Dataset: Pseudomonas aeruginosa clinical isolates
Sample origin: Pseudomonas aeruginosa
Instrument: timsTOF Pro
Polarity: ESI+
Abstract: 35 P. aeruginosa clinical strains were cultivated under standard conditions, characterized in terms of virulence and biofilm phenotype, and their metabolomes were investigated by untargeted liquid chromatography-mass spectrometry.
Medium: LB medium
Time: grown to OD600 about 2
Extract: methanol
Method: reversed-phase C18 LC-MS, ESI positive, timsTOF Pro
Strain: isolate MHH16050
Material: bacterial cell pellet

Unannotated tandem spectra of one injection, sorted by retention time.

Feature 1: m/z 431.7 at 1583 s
large [above 40% of base peak] | 91.5 158.9 226.7
medium [10-40%] | 101.5
small [below 10%] | 59.8 92.5 93.4 102.5 430.1 432.1

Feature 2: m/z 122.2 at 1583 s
large [above 40% of base peak] | 63.7
medium [10-40%] | 65.6 79.6 106.4 107.4 120.3
small [below 10%] | 53.8 66.7 77.6 78.6 80.6 82.6 102.4 105.4 109.3

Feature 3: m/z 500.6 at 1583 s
large [above 40% of base peak] | 91.5 158.9 226.7
small [below 10%] | 72.7 92.4 95.5 116.3 121.3 133.2 135.2 157.9 159.9 162.0 225.3 227.7 265.9 294.8 314.0 431.0 460.5 499.0 499.1

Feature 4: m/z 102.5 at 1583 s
large [above 40% of base peak] | 102.5
medium [10-40%] | 58.8 59.8 74.7
small [below 10%] | 46.9 60.8 60.8 72.7 102.5 102.5

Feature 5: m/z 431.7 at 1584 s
large [above 40% of base peak] | 91.5 159.0
medium [10-40%] | 101.5 226.7
small [below 10%] | 86.6 158.1 160.0 228.8 294.9 430.1 430.1 432.1

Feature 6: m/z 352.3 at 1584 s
large [above 40% of base peak] | 81.6 193.9
medium [10-40%] | 94.5 150.1 165.1
small [below 10%] | 57.8 81.5 82.6 83.6 108.4 122.3 123.3 123.3 136.2 140.2 153.1 179.0 181.0 216.8 218.9 280.9 295.0

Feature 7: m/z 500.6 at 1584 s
large [above 40% of base peak] | 91.5 158.9 226.7
small [below 10%] | 83.6 102.5 160.9 172.9 174.0 189.9 195.9 202.9 224.7 227.7 228.7 229.9 280.9 284.9 339.2 385.7 428.1 472.2 499.0

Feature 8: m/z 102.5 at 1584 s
large [above 40% of base peak] | 74.7 102.5
medium [10-40%] | 58.8 59.8
small [below 10%] | 46.9 60.8 60.8 60.8 72.7 73.7 75.7 102.6

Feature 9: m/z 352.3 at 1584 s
large [above 40% of base peak] | 81.6 193.9
medium [10-40%] | 94.5 108.4 136.2 150.1 165.1
small [below 10%] | 81.5 91.5 109.4 122.3 123.3 137.2 139.1 164.1 178.0 192.9 194.9 206.9 216.8 216.9 293.0

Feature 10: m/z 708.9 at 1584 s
large [above 40% of base peak] | 91.5 226.7
medium [10-40%] | 158.9 363.1 708.7
small [below 10%] | 59.8 186.9 224.7 227.7 275.9 292.7 294.8 294.8 426.1 431.7 477.8 593.9 685.9 706.5 706.6 706.6 707.1

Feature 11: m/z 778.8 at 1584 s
large [above 40% of base peak] | 91.5 226.7
medium [10-40%] | 158.9 363.1 778.7
small [below 10%] | 57.8 93.4 111.4 157.0 164.9 165.9 176.0 179.9 188.9 217.0 292.7 294.8 357.4 364.1 776.4 776.5 778.6

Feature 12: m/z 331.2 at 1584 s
large [above 40% of base peak] | 331.2
medium [10-40%] | 193.9
small [below 10%] | 55.8 59.8 119.3 121.3 134.2 140.2 147.1 157.0 158.1 185.0 223.9 228.7 237.9 243.9 259.9 260.9 272.9 283.9 301.0 314.1

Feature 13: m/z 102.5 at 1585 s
large [above 40% of base peak] | 102.5
medium [10-40%] | 58.8 59.8 74.7
small [below 10%] | 58.8 60.8 72.7

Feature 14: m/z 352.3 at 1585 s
large [above 40% of base peak] | 81.6 193.9
medium [10-40%] | 94.5 108.4 150.1 165.1 194.9 209.9
small [below 10%] | 83.6 91.5 95.5 109.4 122.3 164.1 165.0 179.0 191.9 192.9 216.7 226.7 305.0 331.2

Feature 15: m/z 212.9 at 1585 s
large [above 40% of base peak] | 169.0 212.9
medium [10-40%] | 170.0 197.9
small [below 10%] | 72.7 77.6 115.3 118.3 121.3 127.2 130.2 142.2 144.1 144.2 155.1 156.1 168.0 171.0 181.0 182.0 195.9 198.9

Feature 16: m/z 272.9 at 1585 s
large [above 40% of base peak] | 272.9
medium [10-40%] | 59.8 159.1
small [below 10%] | 77.6 117.3 122.2 132.1 133.1 134.8 145.1 149.1 158.1 160.1 172.0 173.0 243.9 272.9 273.0

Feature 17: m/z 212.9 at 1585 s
large [above 40% of base peak] | 169.0 170.0 197.9 212.9
small [below 10%] | 77.6 78.4 91.5 102.4 134.7 141.1 142.2 144.1 144.2 145.1 156.1 167.0 171.0 186.0 194.0 198.8 198.9 212.9

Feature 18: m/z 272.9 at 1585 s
large [above 40% of base peak] | 272.9
medium [10-40%] | 63.7
small [below 10%] | 99.5 113.4 129.2 130.2 134.2 148.1 158.1 159.1 173.0 237.8 272.9

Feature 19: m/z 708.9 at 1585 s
large [above 40% of base peak] | 91.5 226.7
medium [10-40%] | 708.7
small [below 10%] | 157.1 158.1 158.9 162.0 179.9 223.9 225.9 294.8 313.0 318.1 363.1 376.5 391.7 431.7 500.6 506.2 706.6 708.6 708.6

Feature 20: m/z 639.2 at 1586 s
large [above 40% of base peak] | 91.5 226.7
medium [10-40%] | 158.9 638.9
small [below 10%] | 69.7 99.5 162.1 174.0 209.9 227.7 292.7 294.8 326.2 351.4 355.3 363.1 483.9 510.3 599.0 636.9

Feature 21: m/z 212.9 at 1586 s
large [above 40% of base peak] | 169.0 170.0 212.9
medium [10-40%] | 144.1 155.1 168.0 197.9
small [below 10%] | 65.7 93.5 102.4 114.3 116.3 117.3 118.3 119.3 130.2 143.1 144.2 150.1 153.1 193.5 198.9

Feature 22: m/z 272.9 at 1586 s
large [above 40% of base peak] | 272.9
medium [10-40%] | 159.1
small [below 10%] | 101.5 108.4 132.1 133.2 145.1 146.1 172.0 175.0 176.9 187.4 204.8 214.9 272.9 272.9 273.0

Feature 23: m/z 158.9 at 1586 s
large [above 40% of base peak] | 91.5
medium [10-40%] | 65.7 115.3 117.3
small [below 10%] | 47.8 77.6 90.4 91.5

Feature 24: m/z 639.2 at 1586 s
large [above 40% of base peak] | 91.5 226.7
medium [10-40%] | 158.9 636.9
small [below 10%] | 59.8 71.7 93.4 101.5 144.2 162.0 174.0 185.0 195.9 227.7 256.0 292.7 294.7 363.1 367.5 380.6 436.1 638.9

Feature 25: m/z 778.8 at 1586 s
large [above 40% of base peak] | 91.5 226.7
medium [10-40%] | 158.9
small [below 10%] | 69.7 158.9 161.0 164.9 178.9 179.9 180.9 224.7 228.7 264.9 265.9 292.7 294.8 296.8 343.3 363.1 483.9 776.6 778.7

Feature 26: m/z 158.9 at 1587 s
large [above 40% of base peak] | 91.5
medium [10-40%] | 65.7
small [below 10%] | 57.8 70.7 89.5 98.5 102.5 103.5

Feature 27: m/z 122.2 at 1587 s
large [above 40% of base peak] | 63.7 65.6 79.6 106.4
medium [10-40%] | 51.8 53.8 54.8 55.8 62.7 78.6 80.6 91.5 92.5 105.4 107.4 120.3

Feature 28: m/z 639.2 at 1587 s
large [above 40% of base peak] | 91.5 226.7
medium [10-40%] | 158.9 638.9
small [below 10%] | 97.5 101.5 157.1 161.0 174.8 184.0 195.9 196.9 197.9 200.0 227.7 294.8 300.1 338.3 340.3 502.1 636.9 638.9

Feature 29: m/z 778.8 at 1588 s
large [above 40% of base peak] | 91.5 226.7
medium [10-40%] | 363.1 431.7 776.6 778.7
small [below 10%] | 135.2 157.0 158.9 159.0 164.9 178.9 190.8 197.9 212.9 248.8 294.8 318.2 364.2 776.4 776.7 778.6

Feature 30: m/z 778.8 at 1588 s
large [above 40% of base peak] | 91.5 226.7
medium [10-40%] | 159.0 178.9 363.1 431.7 778.7
small [below 10%] | 59.8 93.4 129.3 159.1 174.0 179.9 182.9 212.8 227.7 236.9 637.7 719.8 776.4 776.6 778.5

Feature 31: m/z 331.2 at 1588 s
large [above 40% of base peak] | 331.2
medium [10-40%] | 134.2 299.0
small [below 10%] | 85.5 99.4 115.3 130.2 174.0 184.0 193.9 209.9 256.9 260.9 261.0 284.9 286.0 286.9 301.0 316.1 331.1

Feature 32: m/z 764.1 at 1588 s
large [above 40% of base peak] | 98.5 764.1
medium [10-40%] | 57.8 70.7 84.6 112.4 135.2 762.2
small [below 10%] | 58.8 59.8 83.6 91.5 96.5 110.4 136.2 175.0 226.7 231.9 294.0 553.0 762.0 764.2

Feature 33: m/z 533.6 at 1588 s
large [above 40% of base peak] | 533.6
medium [10-40%] | 91.5 226.7
small [below 10%] | 55.8 63.7 159.0 192.8 197.9 201.9 208.9 211.9 221.9 234.9 319.1 378.5 390.7 444.7 531.7 533.3 533.6 533.7 533.7

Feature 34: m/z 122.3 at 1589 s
large [above 40% of base peak] | 122.3
medium [10-40%] | 63.7 106.4
small [below 10%] | 51.8 54.8 66.7 77.6 79.6 80.6 82.6 90.5 105.4 105.4 107.4 120.3

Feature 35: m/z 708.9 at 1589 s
large [above 40% of base peak] | 91.5 226.7
medium [10-40%] | 294.8 363.1 708.7
small [below 10%] | 89.6 133.2 159.0 174.0 177.0 223.9 224.7 225.9 227.7 243.9 292.7 429.2 431.7 706.6 708.5 708.6 708.7

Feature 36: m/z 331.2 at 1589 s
large [above 40% of base peak] | 331.2
medium [10-40%] | 106.4 158.1
small [below 10%] | 81.6 91.5 99.4 137.2 165.0 171.0 172.0 194.9 219.7 237.9 255.9 259.9 283.9 284.9 287.0 296.1 299.0 301.0 331.2

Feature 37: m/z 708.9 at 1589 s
large [above 40% of base peak] | 226.7
medium [10-40%] | 91.5
small [below 10%] | 59.8 73.7 93.4 133.2 156.9 158.9 174.0 227.7 251.9 292.7 294.8 363.1 432.7 439.3 582.5 706.5 706.6 708.6 708.7

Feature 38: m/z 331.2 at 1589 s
large [above 40% of base peak] | 331.2
medium [10-40%] | 158.1 207.9 270.9 274.9 285.9 301.0 316.1
small [below 10%] | 108.4 149.2 156.1 159.1 167.0 170.0 171.1 175.0 193.9 196.9 212.0 237.9 300.0 331.1

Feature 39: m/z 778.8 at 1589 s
large [above 40% of base peak] | 91.5 226.7
medium [10-40%] | 159.0 363.1
small [below 10%] | 81.6 135.1 164.9 186.0 192.8 213.9 224.7 294.8 296.8 297.9 340.3 380.6 421.9 431.7 500.6 776.6 778.4 778.7

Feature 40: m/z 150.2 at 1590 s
large [above 40% of base peak] | 150.2
medium [10-40%] | 109.2 122.3 134.2 135.2
small [below 10%] | 65.7 77.6 79.6 93.5 102.4 106.4 107.4 108.4 117.3 118.3 121.3 135.2

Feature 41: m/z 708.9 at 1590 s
large [above 40% of base peak] | 91.5 226.7
medium [10-40%] | 158.9
small [below 10%] | 88.6 130.2 165.1 174.0 224.7 227.9 294.0 294.8 363.1 375.5 409.7 439.2 494.9 637.7 667.4 686.9 706.6 708.6 708.7

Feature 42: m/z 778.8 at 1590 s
large [above 40% of base peak] | 91.5 226.7
medium [10-40%] | 159.0 363.1 431.7 776.6 778.7
small [below 10%] | 112.4 156.9 158.0 159.1 164.9 175.0 178.9 227.7 251.8 281.8 292.7 294.8 310.1 455.4 778.6

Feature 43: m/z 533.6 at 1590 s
large [above 40% of base peak] | 533.6
small [below 10%] | 79.6 81.6 101.5 122.3 158.1 158.9 180.0 186.0 189.0 190.9 191.9 209.9 224.9 226.7 250.9 339.2 377.3 429.1 462.5 533.6 533.7

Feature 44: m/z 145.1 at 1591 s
large [above 40% of base peak] | 63.7 132.1
medium [10-40%] | 104.3 122.2

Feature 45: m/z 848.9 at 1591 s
large [above 40% of base peak] | 91.5 226.7 363.1
medium [10-40%] | 159.0 431.7 846.8 848.6 848.9
small [below 10%] | 86.5 122.3 157.0 185.0 227.7 294.8 298.9 367.4 431.8 434.0 744.4 780.5 848.8 849.2

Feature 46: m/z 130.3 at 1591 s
large [above 40% of base peak] | 88.6 130.3
medium [10-40%] | 46.9 51.8 59.8
small [below 10%] | 58.8 60.8 68.7 83.6 84.6 84.6 86.6 87.6 89.6 90.5

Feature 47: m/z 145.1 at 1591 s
large [above 40% of base peak] | 63.7 132.1
medium [10-40%] | 122.2
small [below 10%] | 104.3

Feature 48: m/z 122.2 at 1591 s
large [above 40% of base peak] | 63.7 65.6 77.6
medium [10-40%] | 105.4 106.4 107.4 120.3 122.3
small [below 10%] | 62.7 65.7 78.6 79.6 80.6 83.6 95.5

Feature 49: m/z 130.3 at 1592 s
large [above 40% of base peak] | 88.6 130.3
medium [10-40%] | 46.9
small [below 10%] | 59.8 83.6 84.6 86.5 88.6 89.6 130.2

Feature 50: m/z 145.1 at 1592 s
large [above 40% of base peak] | 63.7 132.1
medium [10-40%] | 104.3 122.2
small [below 10%] | 133.1

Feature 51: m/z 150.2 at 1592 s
large [above 40% of base peak] | 150.2
medium [10-40%] | 107.4 122.3 135.2
small [below 10%] | 65.6 67.7 77.6 79.6 93.5 93.5 105.4 106.4 109.2 119.3 134.2 136.2 150.4

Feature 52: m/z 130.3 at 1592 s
large [above 40% of base peak] | 88.6 130.3
medium [10-40%] | 46.9 59.8 60.8 60.8
small [below 10%] | 70.7 74.7 83.6 84.6 86.6 89.6

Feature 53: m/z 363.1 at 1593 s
large [above 40% of base peak] | 91.5 159.0
medium [10-40%] | 226.7
small [below 10%] | 156.1

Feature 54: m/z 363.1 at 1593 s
large [above 40% of base peak] | 91.5 159.0
medium [10-40%] | 226.7

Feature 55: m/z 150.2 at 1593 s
large [above 40% of base peak] | 134.2 150.2
medium [10-40%] | 77.6 92.5 122.3 135.2 135.2
small [below 10%] | 54.8 65.6 67.7 91.5 94.5 105.4 107.4 119.3 120.3

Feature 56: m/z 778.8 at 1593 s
large [above 40% of base peak] | 91.5 226.7
medium [10-40%] | 158.9 294.8 363.1
small [below 10%] | 57.8 92.5 112.4 157.0 170.0 178.9 193.9 196.8 248.3 292.7 364.1 415.9 776.6 778.5 778.6 778.7 778.8

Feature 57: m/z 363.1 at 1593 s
large [above 40% of base peak] | 91.5 158.9
medium [10-40%] | 226.7

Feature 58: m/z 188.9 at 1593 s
large [above 40% of base peak] | 171.0 189.0
medium [10-40%] | 89.5 91.5 118.3 143.2 169.0 172.0
small [below 10%] | 65.7 77.6 90.5 103.4 104.4 115.3 116.3 117.3 128.2 129.2 141.2 144.2 154.1 189.0

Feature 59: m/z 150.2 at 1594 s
large [above 40% of base peak] | 150.2
medium [10-40%] | 79.6 106.4 108.4 134.2 135.2 136.2
small [below 10%] | 65.6 92.5 93.5 93.5 94.5 105.4 107.4 109.2 119.3 121.3 136.2

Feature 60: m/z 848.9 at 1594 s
large [above 40% of base peak] | 91.5 226.7
medium [10-40%] | 158.9 294.8 363.1 377.5 388.6 431.7
small [below 10%] | 92.2 113.3 122.3 133.1 176.9 193.9 197.9 242.7 297.9 322.2 589.7 708.9 832.3 848.9

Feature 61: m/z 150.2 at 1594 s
large [above 40% of base peak] | 150.2
medium [10-40%] | 134.2 135.2
small [below 10%] | 65.6 82.5 91.5 106.4 108.4 120.3 122.3 136.2 150.1 150.3

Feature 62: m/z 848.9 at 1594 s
large [above 40% of base peak] | 91.5 226.7 363.1
medium [10-40%] | 158.9 294.8 431.7
small [below 10%] | 58.8 133.2 176.0 195.0 227.7 265.7 292.7 361.1 387.6 432.7 500.6 671.0 730.2 773.5 801.2 847.1

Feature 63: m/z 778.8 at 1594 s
large [above 40% of base peak] | 91.5 226.7
medium [10-40%] | 159.0 363.1 776.6
small [below 10%] | 59.8 85.6 159.9 161.0 164.9 226.7 297.9 313.1 409.8 447.0 500.6 571.8 720.5 754.1 778.4 778.6 778.9
